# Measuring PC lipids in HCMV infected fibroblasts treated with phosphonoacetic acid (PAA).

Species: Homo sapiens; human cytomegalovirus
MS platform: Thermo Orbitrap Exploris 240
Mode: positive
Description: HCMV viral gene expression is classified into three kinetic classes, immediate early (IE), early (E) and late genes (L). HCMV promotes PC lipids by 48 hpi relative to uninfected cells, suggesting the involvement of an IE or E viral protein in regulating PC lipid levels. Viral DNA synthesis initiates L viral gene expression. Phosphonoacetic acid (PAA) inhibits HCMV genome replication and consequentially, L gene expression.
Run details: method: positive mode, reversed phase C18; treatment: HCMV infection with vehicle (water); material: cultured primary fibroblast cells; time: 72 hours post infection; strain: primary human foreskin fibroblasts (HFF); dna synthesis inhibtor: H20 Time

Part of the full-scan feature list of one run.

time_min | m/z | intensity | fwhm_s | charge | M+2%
8.45 | 773.592 | 1.3e5 | 10 | - | -
8.45 | 701.409 | 1.1e5 | 10 | - | -
8.45 | 906.259 | 1.1e5 | 12 | - | -
8.45 | 236.173 | 8.6e4 | 9 | - | -
8.47 | 846.679 | 8.0e5 | 5 | 1 | -
8.47 | 925.818 | 2.5e5 | 4 | 1 | -
8.47 | 844.580 | 2.0e5 | 5 | - | -
8.47 | 838.560 | 1.5e5 | 4 | - | -
8.47 | 911.803 | 1.3e5 | 4 | - | -
8.47 | 567.573 | 9.4e4 | 12 | - | -
8.47 | 217.107 | 9.4e4 | 11 | - | -
8.47 | 467.382 | 8.6e4 | 8 | - | -
8.49 | 551.551 | 5.0e5 | 5 | 1 | -
8.49 | 799.669 | 1.6e5 | 13 | - | -
8.49 | 820.521 | 1.3e5 | 11 | - | -
8.49 | 1032.858 | 1.0e5 | 5 | - | -
8.49 | 611.628 | 9.7e4 | 5 | - | -
8.50 | 604.594 | 2.1e5 | 8 | - | -
8.50 | 423.326 | 1.4e5 | 37 | - | -
8.50 | 777.647 | 1.2e5 | 12 | - | -
8.50 | 274.274 | 1.1e5 | 5 | - | -
8.50 | 550.410 | 9.5e4 | 4 | - | -
8.52 | 804.587 | 8.0e5 | 7 | 1 | -
8.52 | 944.558 | 8.4e4 | 8 | - | -
8.52 | 294.939 | 8.2e4 | 12 | - | -
8.52 | 240.232 | 7.9e4 | 7 | - | -
8.53 | 633.485 | 7.7e5 | 5 | 1 | -
8.53 | 339.289 | 3.8e5 | 6 | 1 | -
8.53 | 1186.815 | 3.5e5 | 5 | 1 | -
8.53 | 1007.789 | 3.3e5 | 5 | 1 | -
8.53 | 861.681 | 2.9e5 | 11 | 1 | -
8.53 | 431.238 | 1.6e5 | 20 | - | -
8.53 | 812.649 | 1.5e5 | 6 | - | -
8.53 | 720.650 | 1.4e5 | 5 | - | -
8.53 | 248.026 | 1.3e5 | 8 | - | -
8.53 | 962.545 | 1.2e5 | 9 | - | -
8.53 | 314.277 | 1.0e5 | 4 | - | -
8.53 | 226.199 | 1.0e5 | 22 | - | -
8.53 | 289.210 | 9.9e4 | 7 | - | -
8.53 | 419.316 | 7.6e4 | 6 | - | -
8.55 | 577.519 | 8.7e5 | 6 | 1 | -
8.55 | 776.644 | 4.8e5 | 17 | - | -
8.55 | 1164.833 | 3.2e5 | 7 | - | -
8.55 | 595.529 | 2.6e5 | 3 | - | -
8.55 | 732.590 | 1.4e5 | 11 | - | -
8.55 | 439.462 | 1.1e5 | 16 | - | -
8.55 | 721.556 | 9.2e4 | 7 | - | -
8.57 | 690.651 | 6.2e5 | 5 | 1 | -
8.57 | 684.569 | 5.9e5 | 5 | 1 | -
8.57 | 808.621 | 5.5e5 | 13 | 1 | -
8.57 | 850.632 | 4.5e5 | 5 | - | -
8.57 | 1058.872 | 3.1e5 | 5 | 1 | -
8.57 | 761.714 | 2.2e5 | 7 | - | -
8.57 | 536.370 | 1.7e5 | 6 | - | -
8.57 | 830.603 | 1.6e5 | 25 | 1 | -
8.57 | 834.523 | 1.6e5 | 11 | - | -
8.57 | 640.624 | 1.2e5 | 7 | - | -
8.57 | 959.642 | 1.1e5 | 6 | - | -
8.57 | 444.405 | 1.0e5 | 7 | - | -
8.57 | 590.478 | 1.0e5 | 18 | - | -
8.57 | 898.650 | 9.0e4 | 7 | - | -
8.58 | 823.667 | 3.0e5 | 11 | - | -
8.60 | 258.180 | 9.9e4 | 49 | - | -
8.60 | 546.452 | 7.6e4 | 9 | - | -
8.61 | 622.613 | 3.3e5 | 4 | - | -
8.61 | 608.597 | 3.2e5 | 5 | 1 | -
8.61 | 666.639 | 3.2e5 | 5 | - | -
8.61 | 361.273 | 2.1e5 | 5 | - | -
8.61 | 720.554 | 1.9e5 | 28 | - | -
8.61 | 802.570 | 1.7e5 | 8 | - | -
8.61 | 848.616 | 1.6e5 | 12 | - | -
8.61 | 546.415 | 1.4e5 | 16 | - | -
8.61 | 773.652 | 1.3e5 | 10 | - | -
8.61 | 719.578 | 1.2e5 | 8 | - | -
8.61 | 762.634 | 1.2e5 | 20 | - | -
8.61 | 814.559 | 1.1e5 | 14 | - | -
8.61 | 700.254 | 6.3e4 | 6 | - | -
8.63 | 826.631 | 6.0e5 | 11 | 1 | -
8.63 | 856.735 | 5.5e5 | 5 | 1 | -
8.63 | 780.589 | 5.5e5 | 7 | 1 | -
8.63 | 650.645 | 4.4e5 | 6 | - | -
8.63 | 659.501 | 2.9e5 | 7 | 1 | -
8.63 | 686.572 | 2.1e5 | 5 | - | -
8.63 | 618.545 | 1.9e5 | 8 | - | -
8.63 | 590.433 | 1.9e5 | 18 | - | -
8.63 | 520.399 | 1.5e5 | 29 | - | -
8.63 | 230.211 | 1.3e5 | 39 | - | -
8.63 | 489.313 | 9.6e4 | 17 | - | -
8.65 | 694.634 | 8.1e5 | 7 | 1 | -
8.65 | 643.527 | 7.9e5 | 7 | 1 | -
8.65 | 632.634 | 6.5e5 | 5 | 1 | -
8.65 | 1224.956 | 6.4e5 | 5 | 1 | -
8.65 | 708.650 | 6.3e5 | 6 | 1 | -
8.65 | 848.653 | 4.5e5 | 16 | 1 | -
8.65 | 875.656 | 3.4e5 | 23 | - | -
8.65 | 710.715 | 3.1e5 | 4 | - | -
8.65 | 1455.217 | 2.6e5 | 4 | - | -
8.65 | 919.656 | 2.5e5 | 5 | - | -
8.65 | 854.662 | 2.4e5 | 37 | 1 | -
8.65 | 892.639 | 2.1e5 | 4 | - | -
